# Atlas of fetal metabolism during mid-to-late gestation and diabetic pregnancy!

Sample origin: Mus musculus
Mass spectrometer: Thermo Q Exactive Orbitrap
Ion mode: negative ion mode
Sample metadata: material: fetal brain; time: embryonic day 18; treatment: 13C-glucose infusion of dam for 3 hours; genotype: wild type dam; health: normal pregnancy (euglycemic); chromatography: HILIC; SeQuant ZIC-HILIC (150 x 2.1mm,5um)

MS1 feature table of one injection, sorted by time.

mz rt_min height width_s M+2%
174.9168 11.26 1.3e4 69 -
158.9428 11.32 6.2e4 80 -
320.9775 11.32 4.3e4 18 -
411.0890 11.32 2.9e4 70 -
208.9339 11.32 1.7e4 66 -
152.9699 11.32 1.2e4 63 -
260.8918 11.32 1.1e4 49 -
159.1127 11.37 4.6e4 25 -
382.9520 11.37 3.0e4 28 -
192.9185 11.37 3.0e4 87 -
279.0724 11.37 1.2e4 18 -
418.1097 11.37 1.2e4 14 -
264.9079 11.37 1.2e4 53 -
386.0332 11.37 1.1e4 14 -
240.8702 11.43 1.6e5 28 -
360.9700 11.43 1.3e5 59 -
168.9897 11.43 9.8e4 21 -
302.0512 11.43 8.1e4 21 -
242.8722 11.43 6.6e4 28 -
404.1303 11.43 4.0e4 21 -
436.9653 11.43 2.3e4 21 -
156.8937 11.43 2.0e4 24 -
158.8920 11.43 1.3e4 17 -
416.9651 11.43 1.2e4 14 -
317.8477 11.43 1.2e4 25 -
238.8694 11.49 1.1e5 28 -
237.8705 11.49 1.1e5 28 -
234.8715 11.49 9.5e4 28 -
239.8708 11.49 6.8e4 28 -
236.8697 11.49 5.8e4 28 -
601.0096 11.49 4.6e4 17 -
582.0357 11.49 4.4e4 17 -
162.8922 11.49 3.5e4 24 -
318.8475 11.49 2.9e4 28 -
585.0457 11.49 2.5e4 17 -
159.8928 11.49 2.5e4 24 -
289.0094 11.49 2.3e4 17 -
160.8914 11.49 2.1e4 24 -
316.8467 11.49 2.0e4 28 -
622.9914 11.49 1.9e4 17 -
315.8478 11.49 1.9e4 28 -
312.8488 11.49 1.8e4 32 -
320.8499 11.49 1.4e4 25 -
237.0068 11.55 5.4e4 14 -
252.9238 11.55 3.3e4 63 -
164.8942 11.55 1.3e4 25 -
161.8928 11.55 1.3e4 25 -
314.8471 11.55 1.1e4 28 -
271.4724 11.61 1.1e5 28 -
559.9284 11.61 2.2e4 28 -
185.0286 11.61 1.5e4 17 -
581.9094 11.61 1.4e4 21 -
272.4706 11.61 1.4e4 21 -
587.9142 11.61 1.1e4 18 -
182.8992 11.67 6.0e4 35 -
565.9309 11.67 3.9e4 28 -
176.9411 11.67 3.6e4 73 -
246.9293 11.67 2.9e4 52 -
184.8951 11.67 2.2e4 59 -
268.0707 11.67 1.9e4 80 -
641.9273 11.67 1.6e4 25 -
94.9553 11.67 1.5e4 28 -
183.0297 11.73 9.1e4 35 -
166.9562 11.73 4.3e4 93 -
138.9402 11.73 2.9e4 90 -
158.9748 11.73 1.7e4 80 -
290.0288 11.73 1.6e4 76 -
258.8913 11.73 1.4e4 60 -
172.9162 11.73 1.2e4 59 -
294.9037 11.73 1.2e4 53 -
312.9015 11.73 1.1e4 39 -
305.9936 11.73 1.1e4 28 -
140.9643 11.79 1.0e5 73 14
222.9144 11.79 5.3e4 63 -
228.9312 11.79 4.1e4 63 -
254.9187 11.79 2.8e4 63 -
134.9718 11.79 2.7e4 66 -
95.0037 11.79 2.2e4 179 -
148.9606 11.79 2.1e4 63 -
485.1978 11.79 2.0e4 17 -
194.9512 11.79 1.4e4 56 -
280.9043 11.79 1.3e4 49 -
312.0107 11.79 1.2e4 52 -
116.9606 11.79 1.1e4 24 -
75.9932 11.79 1.1e4 76 -
214.9331 11.79 1.1e4 63 -
188.9537 11.79 1.1e4 46 -
165.9421 11.79 1.1e4 52 -
122.9662 11.84 1.6e5 83 -
156.9419 11.84 1.2e5 76 -
323.1453 11.84 1.0e5 24 -
188.9384 11.84 8.2e4 73 -
235.9529 11.84 6.2e4 28 -
180.9571 11.84 5.6e4 59 -
204.9122 11.84 3.7e4 70 -
273.8827 11.84 3.3e4 31 -
206.9489 11.84 3.1e4 73 -
290.8934 11.84 3.1e4 31 -
194.9392 11.84 2.3e4 63 -
350.8598 11.84 2.2e4 28 -
314.8858 11.84 2.1e4 59 -
220.9355 11.84 2.0e4 90 -
132.9830 11.84 1.9e4 63 -
345.1272 11.84 1.9e4 21 -
153.0656 11.84 1.9e4 24 -
310.9016 11.84 1.4e4 52 -
244.9052 11.84 1.4e4 60 -
129.9990 11.84 1.2e4 394 -
272.0183 11.84 1.2e4 59 -
320.8950 11.84 1.2e4 59 -
195.9048 11.90 1.9e5 34 -
272.8828 11.90 1.5e5 34 -
117.9273 11.90 1.3e5 34 -
154.9461 11.90 1.2e5 35 -
232.9239 11.90 9.9e4 38 -
173.9564 11.90 9.5e4 38 -
183.0274 11.90 7.4e4 28 -
174.9536 11.90 6.1e4 35 -
206.0458 11.90 5.7e4 93 -
140.9768 11.90 5.5e4 77 -
250.0361 11.90 5.1e4 87 -
114.9327 11.90 4.9e4 34 -
118.9255 11.90 3.2e4 30 -
298.9129 11.90 2.9e4 77 -
143.9142 11.90 2.1e4 41 -
233.9235 11.90 1.6e4 31 -
184.9534 11.90 1.5e4 14 -
192.9104 11.96 6.4e4 34 -
309.0524 11.96 3.9e4 24 -
276.9314 11.96 2.9e4 83 -
351.0090 11.96 2.4e4 20 -
159.0651 11.96 1.7e4 404 -
274.8801 11.96 1.4e4 31 -
327.0311 11.96 1.2e4 17 -
154.9585 11.96 1.1e4 83 -
170.9958 12.01 1.3e5 80 -
285.0377 12.01 7.1e4 20 -
306.1665 12.01 6.4e4 24 -
287.0385 12.01 4.8e4 20 -
196.9022 12.01 4.5e4 31 -
244.1659 12.01 4.2e4 20 -
269.0604 12.01 3.7e4 20 -
265.0446 12.01 2.8e4 20 -
343.0626 12.01 2.6e4 27 -
145.0766 12.01 2.2e4 17 -
690.0574 12.01 2.2e4 17 -
281.0215 12.01 2.0e4 20 -
357.0262 12.01 2.0e4 17 -
182.9763 12.01 1.7e4 42 -
385.0153 12.01 1.7e4 14 -
116.9410 12.01 1.5e4 27 -
145.0854 12.01 1.3e4 17 -
99.9243 12.01 1.3e4 24 -
303.0122 12.01 1.2e4 14 -
155.9457 12.01 1.1e4 49 -
176.8942 12.01 1.1e4 21 -
277.0562 12.01 1.1e4 14 -
235.1207 12.01 1.1e4 56 -
265.0566 12.07 2.1e5 17 -
203.0878 12.07 1.7e5 20 14
229.0798 12.07 1.3e5 17 -
219.0655 12.07 1.3e5 20 -
331.1831 12.07 1.1e5 17 -
251.0619 12.07 8.2e4 17 -
115.9193 12.07 7.2e4 17 -
118.0496 12.07 6.5e4 20 -
154.0608 12.07 6.3e4 17 -
291.0547 12.07 6.2e4 17 -
243.0806 12.07 6.0e4 24 -
245.0229 12.07 5.9e4 17 -
269.0726 12.07 5.4e4 17 -
241.0855 12.07 5.2e4 17 -
371.1755 12.07 5.0e4 17 -
347.1605 12.07 4.5e4 17 -
146.0941 12.07 4.1e4 14 -
413.1315 12.07 4.1e4 14 -
397.0399 12.07 4.0e4 17 -
356.1855 12.07 4.0e4 14 -
353.1775 12.07 4.0e4 14 -
223.0872 12.07 3.9e4 23 -
293.1754 12.07 3.8e4 41 -
212.0881 12.07 3.5e4 20 -
334.1412 12.07 3.4e4 17 -
419.1491 12.07 3.4e4 14 -
433.1435 12.07 3.1e4 14 -
182.9954 12.07 3.0e4 67 -
243.0744 12.07 3.0e4 14 -
238.1079 12.07 2.9e4 296 -
267.0361 12.07 2.6e4 14 -
351.1824 12.07 2.6e4 17 -
411.1495 12.07 2.6e4 14 -
381.2025 12.07 2.4e4 24 -
340.1833 12.07 2.4e4 14 -
345.0593 12.07 1.8e4 14 -
281.0302 12.07 1.8e4 17 -
245.0539 12.07 1.8e4 14 -
301.0646 12.07 1.8e4 17 -
170.0812 12.07 1.5e4 387 -
201.0870 12.07 1.4e4 17 -
226.1078 12.07 1.4e4 44 -
396.1653 12.07 1.3e4 14 -
379.0419 12.07 1.3e4 14 -
406.9016 12.13 6.4e4 55 -
238.1271 12.13 5.5e4 44 -
457.0190 12.13 3.1e4 17 -
336.8976 12.13 3.0e4 70 -
139.0057 12.13 1.9e4 77 -
188.0919 12.13 1.8e4 24 -
100.9322 12.13 1.8e4 14 -
197.9568 12.13 1.3e4 86 -
138.9862 12.13 1.3e4 312 -
297.1523 12.13 1.2e4 110 -
260.1287 12.13 1.2e4 63 -
440.0205 12.18 1.2e5 33 -
304.0668 12.18 9.2e4 13 -
488.1359 12.18 8.5e4 17 -
510.1160 12.18 5.1e4 13 -
504.1140 12.18 4.6e4 13 -
526.0945 12.18 4.4e4 10 -
462.0035 12.18 4.3e4 10 -
286.0567 12.18 4.0e4 17 -
553.1325 12.18 3.8e4 33 -
461.9887 12.18 3.6e4 33 -
575.1132 12.18 1.8e4 33 -
86.0233 12.18 1.4e4 143 -
111.0072 12.24 1.9e5 10 -
94.9916 12.24 9.8e4 13 -
182.9908 12.24 9.7e4 77 -
182.9380 12.24 9.0e4 67 -
490.1241 12.24 3.9e4 16 -
209.0084 12.24 3.1e4 16 -
380.0005 12.24 2.8e4 36 -
783.0673 12.24 2.1e4 20 -
158.0810 12.24 1.4e4 319 -
708.0709 12.24 1.3e4 23 -
99.0073 12.24 1.2e4 102 -
160.0240 12.24 1.2e4 145 -
201.0759 12.24 1.2e4 168 -
320.0049 12.29 2.1e5 20 -
182.8968 12.29 1.1e5 54 -
531.1489 12.29 9.6e4 30 -
302.1095 12.29 9.3e4 20 -
301.9122 12.29 9.1e4 23 -
182.9548 12.29 8.0e4 308 -
320.1368 12.29 7.5e4 26 -
701.0619 12.29 7.3e4 23 -
362.0302 12.29 5.3e4 26 -
159.5479 12.29 4.2e4 20 -
159.4725 12.29 4.0e4 17 -
346.0580 12.29 3.8e4 20 -
184.9881 12.29 3.8e4 77 -
184.8929 12.29 3.4e4 67 -
112.0107 12.29 3.3e4 30 -
159.5787 12.29 3.0e4 17 -
213.0632 12.29 2.9e4 17 -
510.5543 12.29 2.8e4 17 -
94.9545 12.29 2.2e4 137 -
258.0611 12.29 2.1e4 20 -
126.0547 12.29 1.9e4 43 -
220.1462 12.29 1.9e4 209 -
126.0295 12.29 1.8e4 192 -
191.0477 12.29 1.6e4 23 -
446.0171 12.29 1.6e4 30 -
230.9855 12.29 1.5e4 170 -
190.9487 12.29 1.3e4 27 -
281.2485 12.29 1.2e4 60 -
71.2378 12.35 2.2e5 13 -
984.1809 12.35 2.0e5 17 20
324.0750 12.35 1.9e5 20 -
137.5313 12.35 1.8e5 20 -
172.0603 12.35 1.7e5 20 -
80.0156 12.35 1.4e5 20 -
679.0800 12.35 1.3e5 20 -
284.0405 12.35 1.3e5 20 -
380.0282 12.35 1.2e5 23 -
182.9352 12.35 1.1e5 54 -
398.0384 12.35 1.0e5 17 -
196.0604 12.35 1.0e5 23 -
173.0079 12.35 8.8e4 20 -
665.0915 12.35 7.8e4 17 -
325.0788 12.35 7.1e4 20 -
150.5208 12.35 7.1e4 20 -
423.0386 12.35 6.9e4 23 -
71.2367 12.35 6.6e4 13 -
852.2180 12.35 5.5e4 17 -
129.0276 12.35 5.2e4 17 -
417.9920 12.35 5.0e4 17 -
73.6803 12.35 4.7e4 17 -
306.0641 12.35 4.5e4 20 -
362.0176 12.35 4.4e4 17 -
107.5207 12.35 3.7e4 20 -
86.0229 12.35 3.4e4 14 -
129.5156 12.35 2.7e4 17 -
106.5309 12.35 2.5e4 13 -
75.5129 12.35 2.4e4 17 -
213.0774 12.35 2.4e4 40 -
874.1978 12.35 2.3e4 17 -
533.1724 12.35 2.3e4 20 -
100.0388 12.35 2.2e4 27 -
241.2167 12.35 2.2e4 238 -
455.9846 12.35 1.9e4 20 -
532.5376 12.35 1.8e4 20 -
328.0469 12.35 1.7e4 17 -
73.6793 12.35 1.6e4 20 -
127.0136 12.35 1.6e4 78 -
80.2664 12.35 1.6e4 13 -
198.0398 12.35 1.5e4 17 -
226.9532 12.35 1.3e4 110 -
660.0571 12.35 1.3e4 17 -
137.0232 12.35 1.3e4 99 -
190.9894 12.35 1.2e4 27 -
342.0314 12.40 2.0e5 26 17
343.0470 12.40 1.6e5 33 -
685.0953 12.40 1.5e5 27 -
502.0121 12.40 1.4e5 23 -
358.0083 12.40 1.3e5 30 -
182.9873 12.40 8.9e4 27 -
320.0250 12.40 8.5e4 23 -
319.9859 12.40 8.5e4 20 -
320.1037 12.40 7.2e4 23 -
761.0868 12.40 5.3e4 20 -
501.0160 12.40 3.3e4 20 -
535.9949 12.40 2.6e4 30 -
579.9894 12.40 2.6e4 17 -
246.9611 12.40 2.3e4 325 -
138.0329 12.40 2.2e4 17 -
441.9830 12.40 2.2e4 16 -
182.9463 12.40 2.1e4 47 -
478.0044 12.40 1.8e4 13 -
131.0700 12.40 1.5e4 91 -
294.9928 12.40 1.4e4 33 -
88.0026 12.40 1.3e4 378 -
137.0263 12.40 1.3e4 321 -
144.0653 12.40 1.1e4 345 -
358.0179 12.46 1.0e5 33 -
815.2424 12.46 8.8e4 17 -
440.0073 12.46 7.4e4 33 -
301.9894 12.46 4.6e4 20 -
379.9894 12.46 3.9e4 33 -
723.0425 12.46 2.6e4 23 -
360.0422 12.46 2.6e4 30 -
249.1491 12.46 2.0e4 173 -
532.1521 12.46 1.5e4 26 -
200.0023 12.46 1.4e4 334 -
364.0256 12.51 2.1e5 40 -
94.9916 12.51 1.4e5 27 -
364.0132 12.51 9.0e4 33 -
837.2241 12.51 5.3e4 17 -
859.2030 12.51 2.7e4 14 -
184.9513 12.51 2.3e4 101 -
171.1017 12.51 2.2e4 433 -
385.9948 12.51 2.2e4 37 -
494.1730 12.57 2.1e5 20 -
516.1564 12.57 1.3e5 20 -
538.1391 12.57 5.9e4 17 -
386.0074 12.57 4.3e4 23 -
668.2844 12.57 3.7e4 17 -
592.1501 12.57 3.2e4 17 -
182.9978 12.57 2.1e4 44 -
532.1192 12.57 1.7e4 17 -
518.1306 12.57 1.6e4 13 -
401.9713 12.57 1.4e4 13 -
174.0396 12.57 1.3e4 158 -
184.9330 12.62 3.1e4 78 -
690.2669 12.62 2.9e4 17 -
173.0800 12.62 2.7e4 27 -
241.0592 12.62 1.8e4 84 -
184.0603 12.62 1.7e4 69 -
614.1312 12.62 1.6e4 13 -
251.0937 12.62 1.5e4 24 -
131.0813 12.68 2.2e5 27 -
369.1971 12.68 1.2e5 20 -
272.8828 12.68 1.1e5 62 -
347.2153 12.68 8.5e4 20 -
229.0611 12.68 6.2e4 30 -
271.0811 12.68 5.4e4 31 -
174.1008 12.68 4.6e4 27 -
192.9105 12.68 4.5e4 58 -
384.1916 12.68 4.5e4 27 -
411.0889 12.68 3.1e4 55 -
336.8978 12.68 2.8e4 112 -
273.8827 12.68 2.6e4 69 -
156.0766 12.68 2.2e4 23 -
369.1848 12.68 2.0e4 16 -
143.9143 12.68 1.6e4 48 -
445.1924 12.68 1.4e4 13 -
222.0840 12.68 1.3e4 24 -
215.0808 12.68 1.2e4 20 -
274.8800 12.68 1.1e4 55 -
195.9048 12.73 1.3e5 62 -
170.9958 12.73 1.0e5 221 -
235.0782 12.73 9.0e4 30 -
213.0834 12.73 6.7e4 27 -
293.0628 12.73 5.6e4 27 -
279.0682 12.73 5.2e4 30 -
253.0762 12.73 4.9e4 30 -
178.0587 12.73 4.8e4 27 -
257.0863 12.73 4.5e4 27 -
295.0330 12.73 3.7e4 30 -
173.1273 12.73 3.6e4 20 -
